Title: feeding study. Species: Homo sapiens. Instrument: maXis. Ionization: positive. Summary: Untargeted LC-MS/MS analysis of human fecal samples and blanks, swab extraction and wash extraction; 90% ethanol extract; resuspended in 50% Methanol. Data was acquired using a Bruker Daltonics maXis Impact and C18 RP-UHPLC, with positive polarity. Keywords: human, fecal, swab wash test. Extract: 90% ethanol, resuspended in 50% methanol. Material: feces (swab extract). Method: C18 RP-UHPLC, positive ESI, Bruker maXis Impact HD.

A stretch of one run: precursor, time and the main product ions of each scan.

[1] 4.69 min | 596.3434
ion at 126.090, 28; ion at 166.084, 45; ion at 180.100, 28; ion at 285.156, 29; ion at 343.161, 397; ion at 344.168, 889; ion at 345.175, 842; ion at 346.178, 151; ion at 347.180, 22; ion at 468.242, 132; ion at 469.249, 129; ion at 470.258, 1000; ion at 471.262, 283; ion at 472.265, 55; ion at 593.324, 180; ion at 594.327, 93; ion at 596.344, 249

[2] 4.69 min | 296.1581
ion at 96.080, 149; ion at 110.058, 392; ion at 120.079, 80; ion at 123.079, 169; ion at 124.074, 1000; ion at 125.081, 258; ion at 126.090, 253; ion at 136.074, 328; ion at 152.068, 85; ion at 164.068, 354; ion at 166.084, 137; ion at 180.098, 153; ion at 197.105, 85; ion at 198.126, 84; ion at 211.120, 583; ion at 212.127, 280; ion at 213.134, 154; ion at 225.134, 384; ion at 226.142, 177; ion at 237.109, 105; ion at 239.152, 156; ion at 264.117, 80; ion at 269.127, 206; ion at 270.134, 135; ion at 271.140, 260; ion at 283.141, 256; ion at 285.156, 895; ion at 286.157, 163

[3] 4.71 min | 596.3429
ion at 166.084, 29; ion at 285.155, 28; ion at 343.161, 450; ion at 344.168, 1000; ion at 345.174, 599; ion at 346.177, 96; ion at 468.243, 157; ion at 469.248, 146; ion at 470.258, 499; ion at 471.262, 149; ion at 472.267, 23; ion at 593.324, 201; ion at 594.328, 108; ion at 596.342, 119

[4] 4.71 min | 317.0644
ion at 121.026, 23; ion at 153.019, 114; ion at 155.016, 37; ion at 155.034, 21; ion at 181.014, 162; ion at 182.021, 36; ion at 183.011, 45; ion at 240.086, 85; ion at 275.055, 1000; ion at 276.058, 120; ion at 277.052, 273; ion at 278.058, 24; ion at 317.064, 36

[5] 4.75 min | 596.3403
ion at 126.090, 29; ion at 166.083, 37; ion at 180.099, 24; ion at 285.156, 28; ion at 343.160, 441; ion at 344.167, 1000; ion at 345.174, 773; ion at 346.179, 141; ion at 468.242, 140; ion at 469.248, 140; ion at 470.259, 812; ion at 471.262, 220; ion at 472.264, 44; ion at 593.323, 213; ion at 594.327, 116; ion at 596.339, 296

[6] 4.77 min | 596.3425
ion at 126.090, 25; ion at 164.066, 26; ion at 166.081, 63; ion at 179.066, 21; ion at 180.097, 40; ion at 181.083, 20; ion at 209.075, 47; ion at 251.123, 47; ion at 267.121, 21; ion at 285.159, 25; ion at 295.116, 28; ion at 295.148, 21; ion at 303.167, 29; ion at 311.137, 21; ion at 323.140, 46; ion at 343.161, 349; ion at 344.167, 1000; ion at 345.174, 766; ion at 346.177, 119; ion at 468.241, 197; ion at 469.247, 114; ion at 470.257, 889; ion at 471.263, 274; ion at 472.265, 63; ion at 593.323, 306; ion at 594.327, 107; ion at 596.337, 265

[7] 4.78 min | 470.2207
ion at 69.073, 43; ion at 107.082, 40; ion at 109.099, 130; ion at 111.079, 44; ion at 119.083, 42; ion at 123.041, 145; ion at 125.094, 129; ion at 127.110, 88; ion at 137.055, 47; ion at 143.104, 103; ion at 180.099, 101; ion at 181.081, 96; ion at 209.077, 111; ion at 223.090, 52; ion at 237.108, 57; ion at 251.090, 44; ion at 251.118, 77; ion at 255.116, 52; ion at 265.101, 59; ion at 267.117, 71; ion at 285.120, 60; ion at 300.139, 52; ion at 301.142, 48; ion at 311.139, 45; ion at 345.141, 1000; ion at 346.142, 239; ion at 467.223, 83; ion at 468.287, 40

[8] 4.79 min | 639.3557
ion at 209.075, 22; ion at 289.151, 17; ion at 299.136, 16; ion at 301.150, 90; ion at 302.157, 22; ion at 303.166, 19; ion at 329.145, 42; ion at 343.160, 139; ion at 344.169, 257; ion at 345.170, 57; ion at 394.209, 26; ion at 395.211, 17; ion at 438.194, 32; ion at 465.218, 23; ion at 466.227, 553; ion at 467.233, 377; ion at 468.243, 716; ion at 469.245, 230; ion at 470.246, 30; ion at 590.293, 22; ion at 591.307, 178; ion at 592.310, 62; ion at 593.323, 416; ion at 594.326, 137; ion at 595.336, 28; ion at 637.289, 16; ion at 639.347, 1000

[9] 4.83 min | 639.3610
ion at 123.040, 66; ion at 209.073, 61; ion at 299.134, 112; ion at 301.151, 77; ion at 323.138, 69; ion at 329.152, 84; ion at 343.162, 157; ion at 344.168, 235; ion at 357.139, 62; ion at 358.144, 103; ion at 359.153, 73; ion at 387.184, 594; ion at 388.188, 682; ion at 389.191, 157; ion at 464.214, 72; ion at 465.211, 206; ion at 466.226, 760; ion at 467.231, 524; ion at 468.242, 1000; ion at 469.246, 194; ion at 511.254, 117; ion at 512.265, 136; ion at 513.274, 120; ion at 590.299, 85; ion at 591.305, 225; ion at 592.316, 124; ion at 593.322, 438; ion at 594.328, 185

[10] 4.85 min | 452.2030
ion at 69.069, 110; ion at 109.099, 264; ion at 110.069, 72; ion at 122.025, 186; ion at 123.078, 83; ion at 127.110, 628; ion at 173.061, 83; ion at 191.103, 115; ion at 203.104, 70; ion at 209.076, 112; ion at 215.105, 236; ion at 216.112, 67; ion at 221.060, 68; ion at 225.124, 183; ion at 235.078, 85; ion at 243.136, 271; ion at 247.073, 79; ion at 267.115, 102; ion at 267.171, 288; ion at 268.172, 170; ion at 275.112, 76; ion at 285.180, 1000; ion at 286.186, 240; ion at 287.194, 72; ion at 317.153, 216; ion at 318.155, 73; ion at 331.183, 90; ion at 431.330, 321

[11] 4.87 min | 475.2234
ion at 109.099, 175; ion at 123.042, 141; ion at 145.099, 164; ion at 157.100, 140; ion at 159.079, 130; ion at 161.093, 114; ion at 167.100, 245; ion at 173.093, 129; ion at 185.094, 485; ion at 187.110, 127; ion at 197.085, 104; ion at 199.106, 238; ion at 202.959, 151; ion at 215.067, 110; ion at 220.968, 255; ion at 223.110, 122; ion at 237.124, 166; ion at 245.114, 168; ion at 249.107, 1000; ion at 250.111, 221; ion at 251.127, 126; ion at 263.137, 135; ion at 265.154, 105; ion at 309.179, 141; ion at 333.180, 143; ion at 351.191, 206; ion at 379.185, 204; ion at 397.196, 283

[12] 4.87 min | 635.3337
ion at 255.115, 59; ion at 299.135, 112; ion at 300.135, 39; ion at 301.151, 44; ion at 348.196, 63; ion at 357.138, 75; ion at 358.143, 38; ion at 359.150, 53; ion at 386.180, 37; ion at 387.185, 1000; ion at 388.189, 250; ion at 389.191, 50; ion at 421.231, 49; ion at 464.210, 221; ion at 465.214, 254; ion at 466.224, 588; ion at 467.229, 183; ion at 468.239, 77; ion at 510.255, 164; ion at 511.253, 113; ion at 512.264, 97; ion at 513.271, 40; ion at 589.290, 87; ion at 590.289, 36; ion at 591.306, 116; ion at 592.312, 52; ion at 593.315, 75; ion at 603.270, 34
